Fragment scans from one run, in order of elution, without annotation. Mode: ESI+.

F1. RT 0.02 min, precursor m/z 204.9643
strong (>30%): 190.9955
medium (5-30%): 84.9595 144.9923 163.0028 172.9458 172.9857 176.9811 177.9576 186.9648 190.9559

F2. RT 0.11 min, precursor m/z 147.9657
strong (>30%): 84.9597
medium (5-30%): 102.9701 106.9919 111.0234 120.9806 121.0270 125.0024
weak (<5%): 88.9522 97.0073 139.0182

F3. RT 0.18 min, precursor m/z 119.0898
strong (>30%): 56.9424 72.9371 74.9528 90.9476 119.0895
medium (5-30%): 88.9321 102.0917 106.9430 108.9584
weak (<5%): 100.9320

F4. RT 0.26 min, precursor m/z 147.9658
strong (>30%): 84.9596
medium (5-30%): 97.0076 102.9701 111.0233 121.0287 125.0024
weak (<5%): 106.9918 120.9813 121.9502

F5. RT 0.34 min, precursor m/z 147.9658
strong (>30%): 84.9597
medium (5-30%): 102.9700 106.9925 111.0232 121.0291 125.0021
weak (<5%): 97.0073 120.9805 139.0178

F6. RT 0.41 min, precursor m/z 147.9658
strong (>30%): 84.9596
medium (5-30%): 97.0075 102.9702 111.0232 121.0268 125.0028
weak (<5%): 106.9923 120.9806 139.0190

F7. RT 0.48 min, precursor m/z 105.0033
strong (>30%): 68.9822 86.9926
medium (5-30%): 105.0031
weak (<5%): 69.9834 87.9933

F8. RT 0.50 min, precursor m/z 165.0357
strong (>30%): 68.9822 86.9926 101.0080 114.9875 119.0181 132.9981 147.0265 151.0085
medium (5-30%): 105.0031 129.0161

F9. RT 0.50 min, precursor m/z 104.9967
strong (>30%): 68.9822 86.9926
medium (5-30%): 69.9831 87.9938

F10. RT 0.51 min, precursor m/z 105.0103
strong (>30%): 68.9821 86.9926
medium (5-30%): 69.9829 87.9934

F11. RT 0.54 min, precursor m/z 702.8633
strong (>30%): 90.9766 158.9639 226.9511
medium (5-30%): 294.9385 362.9258 430.9135

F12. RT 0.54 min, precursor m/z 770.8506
strong (>30%): 90.9766 158.9639 226.9511
medium (5-30%): 294.9383 362.9258 430.9133

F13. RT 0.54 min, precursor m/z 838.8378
strong (>30%): 90.9766 158.9639 226.9511 362.9257 430.9130
medium (5-30%): 294.9384 498.9011

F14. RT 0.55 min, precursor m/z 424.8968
strong (>30%): 90.9766 220.9342 288.9212
weak (<5%): 106.9499 216.8907 220.8842 288.9958

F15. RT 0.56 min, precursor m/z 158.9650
strong (>30%): 90.9766 91.9800
medium (5-30%): 92.9809

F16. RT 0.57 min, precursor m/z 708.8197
strong (>30%): 164.9204 232.9040 242.9251 300.8946 368.8797 436.8682
medium (5-30%): 96.9218 106.9505 226.9512 254.8991

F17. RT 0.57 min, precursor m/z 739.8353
strong (>30%): 90.9766 158.9640 226.9512 242.9254
medium (5-30%): 106.9505 174.9379 216.9225 232.9004 362.9262 420.8835

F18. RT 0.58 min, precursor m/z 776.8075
strong (>30%): 283.0695
medium (5-30%): 80.9478 96.9216 112.8958 164.9296 284.0716 299.0430 425.0075 446.9917 543.1503

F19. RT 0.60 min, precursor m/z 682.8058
strong (>30%): 206.0551
medium (5-30%): 104.1078 146.9826 184.0733 206.0950 207.0572 261.0897 283.0729 416.5128 444.1533

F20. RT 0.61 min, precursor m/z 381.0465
strong (>30%): 261.0878 283.0697
medium (5-30%): 164.9302
weak (<5%): 284.0709

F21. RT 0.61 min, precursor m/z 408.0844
strong (>30%): 261.0874 283.0695
medium (5-30%): 164.9282 169.9855 170.0578
weak (<5%): 261.1477

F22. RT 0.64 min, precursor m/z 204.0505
strong (>30%): 146.9816
medium (5-30%): 80.9477 86.0963
weak (<5%): 188.9223

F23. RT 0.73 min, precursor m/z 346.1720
strong (>30%): 120.9661 134.0325
medium (5-30%): 112.0509 119.0104 234.9971 266.0732
weak (<5%): 147.0762

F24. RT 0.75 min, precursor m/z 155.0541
strong (>30%): 90.9033 90.9476 113.0187 118.9424 122.9292 136.9528 140.9399 141.0129
medium (5-30%): 74.9527 108.9584

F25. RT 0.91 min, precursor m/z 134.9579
strong (>30%): 84.9596
medium (5-30%): 91.3725 102.9696
weak (<5%): 53.7155 98.2602

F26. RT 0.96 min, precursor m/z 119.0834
strong (>30%): 72.0808 72.9370 73.0842 74.9527 90.9476
medium (5-30%): 56.0580 56.9424 86.9925 88.9322 102.0920

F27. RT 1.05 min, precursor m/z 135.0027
strong (>30%): 84.9595
medium (5-30%): 87.0999 102.9709 135.0036

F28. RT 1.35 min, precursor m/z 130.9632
strong (>30%): 84.0443 84.9596 85.0479
medium (5-30%): 102.9698 116.9660
weak (<5%): 88.0752 88.9520 120.9804

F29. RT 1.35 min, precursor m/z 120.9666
strong (>30%): 84.9597 93.0447
medium (5-30%): 102.9695

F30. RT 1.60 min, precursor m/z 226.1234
strong (>30%): 162.0830 179.1120 180.1181 226.1227
medium (5-30%): 90.9768 134.0908 136.0699 163.0913 208.9590 212.9646

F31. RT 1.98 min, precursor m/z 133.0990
strong (>30%): 87.1000
medium (5-30%): 56.9424 72.9371 74.9525 86.0965 86.9525 88.9678 90.9476 104.9630 118.9421

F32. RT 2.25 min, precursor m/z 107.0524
strong (>30%): 88.9524 97.0077 107.0496
medium (5-30%): 75.0261 75.9454 79.0547 88.9900 89.9404 93.0369 104.9480

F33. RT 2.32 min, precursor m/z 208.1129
strong (>30%): 162.1077 208.1126
medium (5-30%): 135.0967
weak (<5%): 84.9593 161.1009 178.9493 189.0967 190.9561 190.9961

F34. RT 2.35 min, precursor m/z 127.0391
strong (>30%): 99.0033 113.0187 127.0357
medium (5-30%): 90.9034 95.0083 97.0074 109.0281
weak (<5%): 80.9928 81.0691 110.0247

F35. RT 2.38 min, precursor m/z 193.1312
strong (>30%): 84.9601 116.9758 132.9715 135.0441 160.9651 164.9823 165.0093 178.9591
medium (5-30%): 146.9675 193.1290

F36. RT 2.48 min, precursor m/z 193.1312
strong (>30%): 84.9596 116.9762 132.9711 135.0438 164.9816 165.0082 178.9603 178.9725
medium (5-30%): 146.9671 160.9674

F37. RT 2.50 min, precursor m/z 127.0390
strong (>30%): 113.0189 127.0354
medium (5-30%): 99.0032 109.0285 111.0235
weak (<5%): 81.0698 82.0657 95.0084 97.0075

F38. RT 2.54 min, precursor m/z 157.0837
strong (>30%): 84.9596 88.9524 128.9861
medium (5-30%): 91.9403 102.9703 106.9627 112.9657 114.9707 129.9855 143.0015

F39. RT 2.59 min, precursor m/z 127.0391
strong (>30%): 113.0188 127.0353
medium (5-30%): 95.0084 99.0033
weak (<5%): 80.9931 82.0651 97.0080 109.0285 111.0228

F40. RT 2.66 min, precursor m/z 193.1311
strong (>30%): 116.9755 132.9712 135.0439 160.9657 178.9732
medium (5-30%): 84.9596 146.9677 150.9819 164.9801 165.0074

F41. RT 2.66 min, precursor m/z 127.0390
strong (>30%): 113.0187 127.0355
medium (5-30%): 95.0079 99.0035 111.0224
weak (<5%): 57.0444 80.9923 81.0695 97.0074 109.0267

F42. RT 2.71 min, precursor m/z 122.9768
strong (>30%): 86.9543 95.0490 113.0186
medium (5-30%): 72.9362 79.0532 84.9592 90.9022 90.9468 99.0019 104.9619

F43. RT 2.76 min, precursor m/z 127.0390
strong (>30%): 113.0188
medium (5-30%): 95.0077 99.0029 111.0223
weak (<5%): 80.9925 97.0072 109.0274

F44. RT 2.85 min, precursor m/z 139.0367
strong (>30%): 74.0961 84.9595
medium (5-30%): 88.9528 89.1206 96.0779 102.9719 114.0901

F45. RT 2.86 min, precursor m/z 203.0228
strong (>30%): 189.0016
medium (5-30%): 84.9596 86.0964 170.9931 171.0639 173.0042 174.9842 185.0041
weak (<5%): 56.9652 184.9719

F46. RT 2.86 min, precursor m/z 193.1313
strong (>30%): 116.9758 132.9712 135.0441 160.9658 178.9735
medium (5-30%): 84.9597 147.9653 150.9818 164.9798 165.0086

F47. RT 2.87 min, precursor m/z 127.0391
strong (>30%): 113.0188
medium (5-30%): 99.0032
weak (<5%): 82.0645 95.0080 109.0271 111.0222

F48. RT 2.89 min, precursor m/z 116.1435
strong (>30%): 84.9596
medium (5-30%): 102.9701 116.1432
weak (<5%): 71.9519 74.0964

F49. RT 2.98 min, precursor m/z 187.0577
strong (>30%): 116.9661 144.9978 172.9922 187.0570
medium (5-30%): 80.9451 130.9818 131.9533 144.9613 154.9832 159.9845

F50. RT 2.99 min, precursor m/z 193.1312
strong (>30%): 116.9763 132.9721 135.0438 160.9656 164.9800 178.9729
medium (5-30%): 146.9676 147.9650 150.9814 165.0076

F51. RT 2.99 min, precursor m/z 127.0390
strong (>30%): 113.0188
medium (5-30%): 99.0031
weak (<5%): 80.9926 95.0077 97.0062 109.0268 111.0223

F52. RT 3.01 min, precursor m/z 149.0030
strong (>30%): 84.9595
medium (5-30%): 106.9922 111.0234

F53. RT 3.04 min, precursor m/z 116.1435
strong (>30%): 84.9596
medium (5-30%): 102.9701 116.1432
weak (<5%): 71.9517 74.0963

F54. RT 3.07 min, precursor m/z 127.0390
strong (>30%): 113.0188
medium (5-30%): 95.0076 99.0031
weak (<5%): 80.9917 97.0067 109.0271 111.0227

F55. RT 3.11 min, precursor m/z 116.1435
strong (>30%): 84.9595
medium (5-30%): 102.9701 116.1432
weak (<5%): 71.9517 74.0962

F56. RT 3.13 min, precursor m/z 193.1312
strong (>30%): 90.9478 116.9769 132.9686 135.0441 147.9664 160.9663 164.9790 178.9715
medium (5-30%): 150.9800 193.1313

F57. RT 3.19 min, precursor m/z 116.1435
strong (>30%): 84.9597
medium (5-30%): 102.9702 116.1434
weak (<5%): 71.9519 74.0965

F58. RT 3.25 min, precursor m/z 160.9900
strong (>30%): 132.9804 146.9929 159.0137
medium (5-30%): 92.9496 96.9376 98.9590 114.9483 116.9653 132.9552 146.9729

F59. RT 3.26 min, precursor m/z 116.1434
strong (>30%): 84.9597
medium (5-30%): 102.9702 116.1433
weak (<5%): 71.9519

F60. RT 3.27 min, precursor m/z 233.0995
strong (>30%): 233.1005
medium (5-30%): 84.9593 129.0523 158.9283 172.9510 176.9380 204.9331 205.0056 218.9463 219.0273

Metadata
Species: Mus musculus
MS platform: Q Exactive HF
Material: pancreatic islets
Title: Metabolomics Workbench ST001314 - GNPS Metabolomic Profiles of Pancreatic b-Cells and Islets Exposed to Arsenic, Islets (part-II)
